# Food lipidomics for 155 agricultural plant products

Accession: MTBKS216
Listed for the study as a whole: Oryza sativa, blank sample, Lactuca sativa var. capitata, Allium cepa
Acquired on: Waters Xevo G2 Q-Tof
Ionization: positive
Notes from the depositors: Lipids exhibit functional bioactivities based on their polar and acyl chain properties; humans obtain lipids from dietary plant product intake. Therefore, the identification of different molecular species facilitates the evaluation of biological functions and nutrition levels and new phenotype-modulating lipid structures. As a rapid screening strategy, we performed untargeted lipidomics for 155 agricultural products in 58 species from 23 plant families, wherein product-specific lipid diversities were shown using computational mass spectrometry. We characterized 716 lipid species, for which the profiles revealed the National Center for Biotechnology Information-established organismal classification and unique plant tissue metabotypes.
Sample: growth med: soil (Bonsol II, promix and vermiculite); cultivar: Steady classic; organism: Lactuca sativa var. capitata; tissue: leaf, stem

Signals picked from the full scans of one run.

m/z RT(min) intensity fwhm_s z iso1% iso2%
712.500 9.34 1.1e3 2 - - -
638.676 9.34 6.6e2 3 - - -
995.823 9.34 4.7e2 2 - - -
1292.154 9.34 4.0e2 1 - - -
1303.278 9.34 3.6e2 2 - - -
724.667 9.34 3.5e2 5 - - -
1513.357 9.34 3.0e2 2 - - -
1348.267 9.34 1.0e3 2 - - -
778.759 9.34 8.6e2 4 1 77 -
1330.268 9.34 5.9e2 5 - - -
758.570 9.34 4.8e2 2 - - -
1035.894 9.34 4.5e2 2 - - -
171.136 9.34 4.0e2 4 - - -
724.699 9.34 3.4e2 6 - - -
575.511 9.34 3.4e2 3 - - -
696.646 9.35 9.5e2 2 - - -
1330.237 9.35 8.2e2 5 1 87 107
691.505 9.35 7.7e2 11 1 35 -
149.931 9.35 7.1e2 5 - - -
881.821 9.35 4.4e2 2 - - -
118.090 9.35 3.9e2 3 - - -
411.390 9.35 5.2e2 4 - - -
537.441 9.35 4.8e2 3 - - -
1514.374 9.35 3.1e2 3 - - -
139.125 9.35 3.1e2 3 - - -
1347.266 9.36 1.3e3 2 - - -
1359.279 9.36 1.1e3 2 - - -
677.615 9.36 9.4e2 2 - - -
167.038 9.36 4.9e2 3 - - -
784.573 9.36 3.1e2 3 - - -
682.648 9.36 1.4e3 4 1 38 -
391.291 9.36 1.3e3 5 - - -
820.787 9.36 1.1e3 4 - - -
149.026 9.36 8.0e2 1 - - -
829.708 9.36 7.2e2 2 - - -
695.469 9.36 5.6e2 7 - - -
780.560 9.36 4.0e2 4 - - -
708.659 9.36 3.8e2 1 - - -
712.491 9.37 9.7e2 2 - - -
169.132 9.37 8.0e2 3 - - -
1348.310 9.37 6.4e2 2 1 61 -
1331.293 9.37 4.6e2 2 - - -
804.772 9.37 3.6e2 2 - - -
229.191 9.37 3.3e2 2 - - -
536.434 9.37 1.3e3 10 - - -
1347.286 9.37 7.2e2 3 - - -
692.640 9.37 5.6e2 3 - - -
909.636 9.37 4.4e2 3 - - -
1361.312 9.37 4.2e2 3 - - -
859.785 9.37 3.5e2 2 - - -
217.197 9.37 3.1e2 1 - - -
546.514 9.38 6.8e2 3 - - -
575.495 9.38 4.2e2 4 - - -
170.126 9.38 1.0e3 2 - - -
872.578 9.38 8.4e2 5 - - -
677.625 9.38 5.6e2 3 - - -
563.550 9.38 5.3e2 2 - - -
722.668 9.38 4.0e2 5 - - -
710.486 9.38 3.2e2 3 - - -
1360.284 9.39 9.3e2 3 - - -
546.504 9.39 9.2e2 5 1 34 -
860.820 9.39 6.0e2 3 1 68 -
713.498 9.39 5.3e2 2 - - -
736.683 9.39 3.6e2 4 - - -
395.368 9.39 3.3e2 2 - - -
1359.263 9.39 1.2e3 2 - - -
905.814 9.39 5.7e2 3 - - -
758.560 9.39 6.7e2 2 - - -
715.504 9.39 6.6e2 4 - - -
880.795 9.39 4.3e2 2 - - -
169.136 9.39 3.8e2 4 - - -
537.436 9.39 3.7e2 3 - - -
171.149 9.39 3.5e2 3 - - -
1353.225 9.39 3.3e2 5 - - -
861.847 9.39 3.0e2 2 - - -
398.386 9.40 1.4e3 7 - - -
139.124 9.40 4.2e2 2 - - -
908.655 9.40 3.2e2 2 - - -
910.660 9.40 3.1e2 2 - - -
696.655 9.40 8.6e2 3 - - -
904.817 9.40 5.3e2 8 - - -
1349.304 9.40 4.1e2 2 - - -
904.836 9.41 1.0e3 4 - - -
829.726 9.41 5.9e2 1 - - -
575.505 9.41 5.8e2 2 - - -
783.528 9.41 3.6e2 2 - - -
683.637 9.41 3.5e2 2 - - -
1007.888 9.41 3.1e2 2 - - -
1360.268 9.41 7.5e2 2 1 80 -
831.738 9.41 5.8e2 2 - - -
735.676 9.42 4.6e2 2 - - -
125.106 9.42 4.0e2 2 - - -
714.517 9.42 1.1e3 3 - - -
673.500 9.42 3.0e2 6 - - -
696.666 9.42 7.5e2 2 - - -
905.828 9.42 6.3e2 3 - - -
839.835 9.42 4.6e2 1 - - -
1330.235 9.42 3.7e2 2 - - -
183.150 9.42 3.5e2 2 - - -
894.538 9.43 4.0e2 3 - - -
